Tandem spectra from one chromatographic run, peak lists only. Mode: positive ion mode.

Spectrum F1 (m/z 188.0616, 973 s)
S [>20%]: 174.0509, 165.0457, 137.0145, 57.0706
M [5-20%]: 182.9533, 164.9405, 163.9403, 146.0197, 123.9456, 55.9352

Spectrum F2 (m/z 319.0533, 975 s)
S [>20%]: 273.0213, 255.0108, 250.0056, 231.9949, 216.1891, 216.1756
M [5-20%]: 301.7012, 301.6833, 296.0697, 57.0705

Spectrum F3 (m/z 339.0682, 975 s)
S [>20%]: 334.0634, 316.0525, 288.0573, 84.9602
M [5-20%]: 339.0689, 306.0687, 298.0408, 102.9707
W [<5%]: 315.8838, 120.9814

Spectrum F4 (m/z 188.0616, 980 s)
S [>20%]: 174.0509, 165.0457, 137.0143, 57.0706
M [5-20%]: 182.9521, 164.9407, 163.9403, 146.0197, 123.9453, 55.9351

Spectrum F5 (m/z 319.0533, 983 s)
S [>20%]: 255.0113, 250.0057, 231.9950, 219.8995
M [5-20%]: 301.6960, 273.0221, 272.8539, 241.9227, 127.0451, 115.8600

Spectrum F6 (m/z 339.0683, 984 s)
S [>20%]: 316.0525, 288.0574, 84.9602
M [5-20%]: 334.0634, 306.0676, 298.0408, 270.0477, 102.9706
W [<5%]: 339.0679, 301.6949

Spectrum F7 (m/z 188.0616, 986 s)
S [>20%]: 174.0509, 165.0457, 146.0197, 137.0144, 57.0706
M [5-20%]: 182.9530, 164.9403, 163.9402, 123.9454, 55.9351

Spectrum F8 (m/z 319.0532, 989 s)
S [>20%]: 273.0220, 255.0110, 250.0054, 231.9951
M [5-20%]: 301.7017, 296.0708, 240.0075, 213.9841, 207.8527, 96.9043

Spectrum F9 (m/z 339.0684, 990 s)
S [>20%]: 334.0634, 316.0525, 288.0571, 220.9281, 84.9603
M [5-20%]: 306.0678, 298.0422, 220.9538, 220.9429, 102.9707

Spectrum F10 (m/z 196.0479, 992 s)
S [>20%]: 172.9775, 131.9743, 113.9640, 57.0706
M [5-20%]: 149.9613, 139.0697, 125.9645, 119.9511, 90.9481, 72.9378

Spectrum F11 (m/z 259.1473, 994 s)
S [>20%]: 235.8702, 225.8860, 217.1468, 207.8755
M [5-20%]: 230.8917, 166.0739, 126.8474, 107.0861, 101.0275, 81.0322

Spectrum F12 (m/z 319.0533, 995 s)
S [>20%]: 255.0111, 250.0058, 231.9949
M [5-20%]: 301.6926, 295.7432, 273.0218, 223.9195, 213.9848, 121.1574, 61.9037

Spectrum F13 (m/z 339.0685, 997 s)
S [>20%]: 316.0524, 298.0414, 288.0573, 219.8978, 84.9603
M [5-20%]: 334.0630, 306.0679, 301.6890, 219.8850, 102.9707

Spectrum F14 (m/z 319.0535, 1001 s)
S [>20%]: 255.0107, 250.0056, 231.9951
M [5-20%]: 301.6952, 273.0217, 237.0000, 213.9850
W [<5%]: 290.7244, 180.0715, 59.0879

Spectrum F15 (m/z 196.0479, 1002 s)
S [>20%]: 172.9775, 131.9743, 113.9639, 57.0706
M [5-20%]: 177.9674, 149.9617, 139.0697, 125.9645, 90.9482, 72.9378

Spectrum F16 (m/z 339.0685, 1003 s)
S [>20%]: 334.0631, 316.0523, 288.0572, 219.8954, 84.9602
M [5-20%]: 306.0687, 298.0417, 102.9706
W [<5%]: 301.6910, 120.9808

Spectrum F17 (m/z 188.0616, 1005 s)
S [>20%]: 174.0509, 165.0457, 146.0197, 137.0145, 57.0706
M [5-20%]: 182.9523, 181.9505, 163.9401, 123.9456, 55.9351

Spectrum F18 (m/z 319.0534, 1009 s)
S [>20%]: 255.0108, 250.0056, 231.9951, 220.9191
M [5-20%]: 301.6973, 273.0213, 220.9576, 220.9472, 220.9351, 213.9842

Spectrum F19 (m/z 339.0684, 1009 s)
S [>20%]: 316.0526, 288.0576, 219.8990, 84.9603
M [5-20%]: 339.0687, 334.0633, 306.0681, 298.0417, 120.9813, 102.9707

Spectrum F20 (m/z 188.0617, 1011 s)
S [>20%]: 174.0510, 165.0458, 137.0145, 57.0706
M [5-20%]: 182.9527, 164.9419, 163.9403, 146.0197, 123.9455, 55.9352

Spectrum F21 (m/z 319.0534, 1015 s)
S [>20%]: 255.0108, 250.0055, 231.9950, 220.9234
M [5-20%]: 301.6989, 273.0213, 220.9601, 220.9500, 220.9389, 220.9072

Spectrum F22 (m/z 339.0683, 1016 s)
S [>20%]: 334.0624, 316.0524, 298.0419, 288.0575, 217.2371, 217.2236, 84.9603
M [5-20%]: 306.0679, 301.6991, 102.9705

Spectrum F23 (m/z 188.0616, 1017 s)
S [>20%]: 174.0511, 165.0458, 137.0145, 57.0706
M [5-20%]: 182.9536, 163.9403, 146.0196, 123.9455, 105.9352, 55.9351

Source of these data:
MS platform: Q-Exactive HF
Preparation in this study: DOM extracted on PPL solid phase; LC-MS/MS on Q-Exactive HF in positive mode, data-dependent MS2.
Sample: method: Q-Exactive HF, positive mode, MS2; run type: pooled QC
Study: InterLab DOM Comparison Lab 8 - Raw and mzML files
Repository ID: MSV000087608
